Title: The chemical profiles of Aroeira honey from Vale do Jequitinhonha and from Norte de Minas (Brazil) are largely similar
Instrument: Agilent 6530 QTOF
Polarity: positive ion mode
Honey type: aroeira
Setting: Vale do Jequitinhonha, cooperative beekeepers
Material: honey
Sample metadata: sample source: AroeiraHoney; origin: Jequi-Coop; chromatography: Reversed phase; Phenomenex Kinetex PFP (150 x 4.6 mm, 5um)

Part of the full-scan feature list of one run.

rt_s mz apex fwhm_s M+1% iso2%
145 220.081 3.1e3 4 - -
145 433.021 3.0e3 3 - -
145 124.990 2.7e3 6 - -
145 268.103 2.6e3 4 - -
145 183.049 2.5e3 4 - -
145 140.986 2.2e3 9 - -
145 611.055 1.2e3 3 - -
145 470.186 1.2e3 5 - -
145 369.086 1.1e3 2 - -
145 704.210 4.9e3 2 - -
145 355.109 4.7e3 2 - -
145 451.111 4.5e3 4 54 -
145 364.096 4.2e3 2 - -
145 363.606 4.1e3 2 - -
145 776.233 3.9e3 3 - -
145 277.104 3.4e3 3 - -
145 132.066 2.9e3 4 - -
145 289.054 2.4e3 5 - -
145 695.710 2.1e3 2 - -
145 857.758 2.1e3 3 - -
145 738.153 2.0e3 3 - -
145 308.170 1.5e3 4 - -
145 436.136 1.5e3 3 - -
145 784.716 1.2e3 3 - -
145 784.224 1.1e3 4 - -
145 251.061 1.1e3 2 - -
146 170.034 5.1e3 5 - -
146 261.029 2.9e3 7 - -
146 270.065 2.5e3 3 - -
146 152.024 2.1e3 5 - -
146 140.023 2.0e3 4 - -
146 246.100 1.2e3 4 - -
146 201.048 3.1e3 5 - -
146 124.992 2.9e3 8 - -
146 649.218 2.7e3 7 - -
146 186.076 2.3e3 14 - -
146 221.035 1.8e3 3 - -
146 938.287 1.5e3 5 69 -
146 173.030 1.4e3 6 - -
146 973.322 1.1e3 6 - -
